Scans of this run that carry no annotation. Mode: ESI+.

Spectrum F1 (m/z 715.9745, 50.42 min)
510.9660:999
468.8310:720
578.9730:665
605.9930:540
384.9001:389
441.7620:385
514.8281:360
483.8480:336
356.7740:314
542.9321:288
592.0100:235
564.5500:148
400.7730:148
425.7310:137
399.9460:130
515.8390:127
442.8360:126
521.9510:119
427.1890:91
549.8521:91
564.9081:88
563.8950:86
472.6680:72
512.1460:71
484.8801:71
410.9470:70
536.8021:68
467.9590:66

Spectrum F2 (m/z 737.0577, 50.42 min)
102.1350:999
552.9750:939
510.9261:500
468.8010:336
384.8540:318
426.7990:296
658.8430:288
88.0990:213
356.6980:205
469.1701:196
525.7990:181
584.9870:180
526.1100:169
498.0800:121
442.8501:112
524.7590:99
469.8370:97
555.1830:90
510.4350:79
567.6480:73
677.3340:68
484.2920:67
581.8410:66
619.6381:65
440.8030:63
439.7151:61
384.2460:61
74.0960:59

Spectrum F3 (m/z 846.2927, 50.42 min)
239.0630:999
184.0660:504
221.0421:470
299.0560:464
286.3421:407
224.7610:351
225.1230:318
167.1821:307
547.5480:291
166.8330:235
286.6890:211
295.1460:203
357.0640:202
368.9170:189
149.0841:184
828.1501:175
428.7650:148
238.2121:148
667.4901:147
313.1970:130
369.2520:127
127.1290:122
298.6780:117
227.1090:108
698.3870:105
627.9011:105
258.9440:97
745.7330:92

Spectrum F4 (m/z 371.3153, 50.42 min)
287.0920:999
73.0161:650
91.0590:579
357.0190:501
284.9790:406
111.0410:266
271.0150:202
355.0161:151
102.0740:140
129.0320:139
357.7310:115
74.0710:108
169.0880:101
71.0710:101
75.0050:101
129.9641:98
286.0200:96
92.0480:92
149.0591:91
355.3590:89
147.0290:85
57.0710:78
268.8730:77
130.9610:70
312.9440:68
360.1421:66
268.0291:66
149.8720:58

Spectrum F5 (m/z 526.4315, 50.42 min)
89.0791:999
133.1661:917
327.1450:663
375.6581:565
177.1291:457
202.1960:401
284.6981:389
184.1191:353
85.0881:255
466.2710:229
509.5470:219
378.8260:205
485.3010:201
421.3070:201
508.5150:198
334.9750:178
68.9561:163
143.0010:163
385.2760:156
508.0751:156
453.4170:155
71.0370:153
400.4370:151
257.2180:150
342.8240:147
435.6820:145
88.0781:143
431.0080:142

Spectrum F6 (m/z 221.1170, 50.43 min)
73.0271:999
91.0431:999
92.0840:693
74.0540:654
162.1090:120
92.9930:111
57.0031:88
87.0421:73
180.0561:73
194.0760:59
204.0210:48
176.0570:42
208.1390:37
109.0800:31
165.9121:31

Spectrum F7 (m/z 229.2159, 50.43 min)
69.0100:999
114.0900:811
115.0810:572
54.9830:540
150.9521:458
88.0960:336
83.0441:278
107.9930:253
95.0480:239
142.0180:213
97.0121:199
73.0761:182
111.0101:174
104.9980:174
201.0540:152
70.9990:134
81.0310:134
123.0880:123
159.1190:121
108.9510:116
66.9920:102
56.9410:102
70.0181:96
187.1641:96
183.0060:94
84.9531:85
98.9881:84
88.9060:79

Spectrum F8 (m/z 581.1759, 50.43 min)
381.7340:999
412.0780:686
197.0370:467
507.7970:420
465.8260:341
424.1620:272
423.6930:265
198.1041:255
354.0050:246
438.6920:190
549.9611:180
380.8221:151
508.1630:142
381.2610:136
426.0331:124
539.6100:113
411.5070:90
483.5630:89
413.7980:87
510.5720:86
283.1471:86
561.1070:77
313.2491:73
397.0170:67
564.6730:65
301.0020:62
285.3410:62
522.7480:60

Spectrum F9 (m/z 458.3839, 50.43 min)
127.1350:999
88.0500:899
181.0230:385
203.0980:341
102.0931:243
109.1120:193
185.2131:159
153.1120:145
398.0081:133
139.0990:114
315.1640:100
165.0980:95
132.9790:93
451.7990:90
199.1560:87
440.2411:85
81.1021:82
89.1240:70
149.0540:67
202.0530:67
102.9601:65
131.1101:62
57.0281:61
74.0350:56
135.0200:56
269.1730:54
157.1610:53
84.9390:46

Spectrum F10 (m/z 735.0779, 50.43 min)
102.1120:999
551.0160:595
523.9020:261
88.0881:234
184.0080:223
424.8190:196
382.6581:168
509.0740:165
510.9321:139
527.7620:129
618.0810:122
577.7970:120
603.1611:110
469.7140:96
465.8750:94
551.7870:91
511.9510:86
616.4440:85
717.2320:81
424.0790:80
482.6740:77
528.8691:76
160.9190:74
466.9490:72
430.7940:70
658.4891:70
552.6650:68
472.0510:68

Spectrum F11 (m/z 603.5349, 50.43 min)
81.0070:999
109.0620:675
95.0201:613
83.0210:522
97.0630:431
68.9731:419
111.0020:414
102.0370:349
135.1001:326
413.7310:319
67.0520:312
84.9750:276
455.7900:230
428.4670:209
265.0620:201
539.9060:166
149.0390:154
497.8730:150
153.0550:140
413.0640:138
122.8871:135
428.8651:133
529.8360:130
526.9490:127
92.9720:126
385.4231:115
267.2610:115
107.0690:112

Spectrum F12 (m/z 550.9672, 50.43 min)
383.7550:999
425.8680:763
467.8130:564
355.7410:406
221.0871:315
239.0921:293
241.0961:250
371.1290:236
223.0710:202
509.9710:185
225.0240:179
299.0301:158
296.9390:130
149.0330:129
226.9810:125
382.6890:121
167.0410:117
300.9510:105
222.0540:104
295.1790:103
240.2130:81
296.0580:69
424.8790:68
73.0790:61
297.2840:59
354.8510:56
496.2321:46
383.0600:42

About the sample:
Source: Homo sapiens
Acquired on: Orbitrap Eclipse
Run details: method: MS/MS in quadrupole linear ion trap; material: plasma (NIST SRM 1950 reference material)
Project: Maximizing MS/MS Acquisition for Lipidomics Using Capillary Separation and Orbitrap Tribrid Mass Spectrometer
